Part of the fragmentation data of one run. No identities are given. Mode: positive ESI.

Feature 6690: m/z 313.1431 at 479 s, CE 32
91.0543 22
149.0240 11
181.0841 10
265.0196 4
266.9998 4
281.0523 21
283.0315 11
297.0468 4
299.0617 100

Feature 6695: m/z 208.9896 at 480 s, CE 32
72.9377 13
84.9598 85
105.0337 100
114.9842 11
118.9420 9
130.9794 23
132.9953 26
148.9907 15
158.9744 31
162.9951 12
176.9840 96
177.0137 9
181.0358 19
195.0526 17

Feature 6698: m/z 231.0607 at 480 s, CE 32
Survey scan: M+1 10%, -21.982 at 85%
84.9594 22
105.0335 100
154.9952 9
174.9004 9
183.9111 10
185.0061 11
187.0211 8
198.9837 12
199.0243 24
199.0641 15
203.0166 17
213.0401 8
217.0341 56
217.0752 28

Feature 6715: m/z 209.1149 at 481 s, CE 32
72.9372 12
84.9599 71
90.9485 10
105.0336 17
114.9845 10
130.9794 23
132.9947 22
148.9907 20
158.9735 30
162.9940 11
176.9840 100
194.9977 10
197.9292 8
209.1169 97

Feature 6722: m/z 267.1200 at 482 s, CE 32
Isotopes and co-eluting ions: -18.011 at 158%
84.9599 13
135.6281 8
209.0339 8
267.1188 100

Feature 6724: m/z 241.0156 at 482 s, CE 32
84.9601 14
105.0336 54
176.9871 12
183.9117 100
194.9993 40
196.9195 8
201.9246 28
210.9913 10
211.0315 12
213.0096 38
227.0206 45
227.9387 28
229.0020 51
229.9193 10

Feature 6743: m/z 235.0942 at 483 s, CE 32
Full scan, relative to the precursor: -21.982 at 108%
84.9600 10
163.0284 5
179.1066 5
188.9695 5
189.0445 10
207.0545 8
220.9062 5
221.0719 6
235.0920 100

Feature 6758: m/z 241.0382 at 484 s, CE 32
56.9652 13
105.0335 17
151.0076 6
176.9863 25
183.0243 6
183.9121 28
194.9979 100
199.0190 6
201.9238 8
209.0076 10
213.0077 90
227.0156 58
227.9392 7
229.0005 17

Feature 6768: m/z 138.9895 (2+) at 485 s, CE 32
50.0511 70
121.0283 100
121.0984 53
135.1178 64
197.4654 59
259.6064 74

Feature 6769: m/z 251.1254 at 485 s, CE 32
84.9602 11
98.9841 9
159.0137 8
163.1090 8
174.9545 11
188.9691 56
192.9640 12
204.9635 8
206.9797 100
218.9792 51
220.9956 12
236.9482 8
236.9915 61
251.1289 98

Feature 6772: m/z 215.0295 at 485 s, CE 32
84.9599 6
168.9242 6
182.9034 6
182.9417 7
183.0037 6
187.0282 4
200.9501 6
201.0136 100
215.0279 17

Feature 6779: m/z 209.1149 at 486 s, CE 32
56.9651 42
72.9377 8
84.9599 51
90.9480 7
114.9845 9
130.9796 21
132.9957 27
148.9912 15
151.0069 16
158.9755 17
169.0178 7
176.9855 96
195.0018 100
209.1173 98

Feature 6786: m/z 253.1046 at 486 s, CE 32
84.9596 100
98.9841 29
123.0416 17
193.0853 34
194.9723 19
208.9773 31
210.9683 43
224.9311 22
238.8719 17
238.9450 47
253.1009 89

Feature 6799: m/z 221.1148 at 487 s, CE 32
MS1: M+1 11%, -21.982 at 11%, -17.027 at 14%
56.9648 2
84.9597 11
90.9767 7
104.1070 2
118.9805 2
144.9967 3
161.0130 6
163.0054 6
175.0051 4
179.0249 3
207.0152 6
221.1163 100

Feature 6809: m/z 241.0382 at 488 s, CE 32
56.9653 19
105.0335 59
171.0332 22
183.9126 100
189.0441 33
194.9987 48
201.9238 27
209.1166 24
211.0292 14
213.0072 33
227.0219 68
227.9384 28
229.0012 60
241.0356 36

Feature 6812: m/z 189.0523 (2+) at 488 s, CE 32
54.0111 8
65.4657 8
79.7986 10
81.7923 9
84.9597 100
92.9018 9
92.9495 11
124.9283 48
142.4311 10
142.9384 47
157.0185 11
174.9957 26
175.0295 14

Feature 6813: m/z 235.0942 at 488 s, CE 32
84.9596 59
100.9325 27
102.0552 30
145.0180 33
172.9587 26
175.0730 61
188.9685 47
189.0475 40
189.0866 30
202.9815 31
203.0589 32
207.0547 100
220.9872 49

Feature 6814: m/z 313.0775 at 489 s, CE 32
91.0542 27
149.0222 12
265.0204 5
281.0537 18
283.0279 10
297.0421 5
299.0616 100
299.1397 4

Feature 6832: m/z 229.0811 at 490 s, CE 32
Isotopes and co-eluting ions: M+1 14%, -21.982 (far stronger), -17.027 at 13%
84.9598 8
159.0389 9
168.9236 10
169.9241 9
182.9399 8
186.9322 7
187.9339 6
196.9182 12
196.9569 9
197.0470 10
204.9373 7
214.9670 10
215.0606 21
229.0791 100

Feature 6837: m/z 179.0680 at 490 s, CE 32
72.9372 26
84.9597 100
90.9476 21
102.9698 21
104.9633 28
104.9845 25
116.9624 21
118.9433 19
132.9579 56
132.9794 47
133.0165 23
146.9740 19
161.0116 55
179.0649 59

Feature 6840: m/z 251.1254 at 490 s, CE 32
53.0402 4
84.9594 4
161.0121 4
163.1111 5
174.9536 7
188.9694 43
192.9637 5
197.0111 4
204.9670 6
206.9799 61
218.9809 32
220.9970 6
236.9917 40
251.1273 100

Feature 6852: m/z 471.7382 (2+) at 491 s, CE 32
86.0964 100
110.0715 23
132.1022 34
159.0919 8
245.1876 7
296.1513 10
306.1213 7
324.1474 18
435.1771 4
680.2839 15
681.2777 5
698.2980 14
793.3516 5
811.3717 5

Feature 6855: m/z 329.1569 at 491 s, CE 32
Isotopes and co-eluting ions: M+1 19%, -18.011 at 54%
98.9839 58
183.0636 23
197.0795 28
297.8860 19
314.8647 18
315.8917 20
329.1592 100

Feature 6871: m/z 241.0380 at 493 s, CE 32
84.9596 14
105.0342 54
171.0369 11
183.9128 100
201.9221 35
208.9891 17
209.1154 38
211.0292 15
224.9279 14
227.0198 65
227.9393 37
229.0019 70
241.0372 63

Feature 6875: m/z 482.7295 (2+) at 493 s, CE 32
83.0602 5
110.0714 89
138.0675 5
291.8082 6
296.1518 8
302.8081 6
303.8082 5
324.1468 6
419.8492 11
467.9073 10
482.7283 100
512.2784 7
714.3168 6
827.3831 12

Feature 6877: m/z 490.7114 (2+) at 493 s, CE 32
90.5792 12
110.0713 45
395.1346 11
434.1640 26
490.7114 100

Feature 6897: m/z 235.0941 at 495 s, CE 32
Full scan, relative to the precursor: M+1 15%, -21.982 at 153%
57.0699 38
84.9598 100
163.0289 49
179.1064 38
188.9696 59
189.0445 91
202.8995 51
202.9807 70
204.9858 38
207.0558 60
220.9874 79

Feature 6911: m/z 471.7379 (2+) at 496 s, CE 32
86.0964 100
100.9311 54
659.6225 54

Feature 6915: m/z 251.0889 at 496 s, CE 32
84.9600 10
173.0126 8
174.9550 12
188.9692 62
192.9647 11
202.9835 8
204.9639 11
206.9798 100
218.9790 53
220.9958 14
222.9762 11
233.0810 8
236.9911 74
251.0878 99

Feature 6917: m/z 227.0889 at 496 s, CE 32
84.9598 100
90.9768 44
158.9648 11
159.0146 25
168.9246 40
182.9912 19
183.9131 30
185.9287 31
186.9361 22
195.1001 11
203.9379 52
212.9480 72
212.9983 16
227.0893 37

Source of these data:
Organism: Homo sapiens
MS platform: Thermo Q Exactive HF-X Orbitrap
Material: NIST SRM 1950 blood plasma
Run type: standard
Sample: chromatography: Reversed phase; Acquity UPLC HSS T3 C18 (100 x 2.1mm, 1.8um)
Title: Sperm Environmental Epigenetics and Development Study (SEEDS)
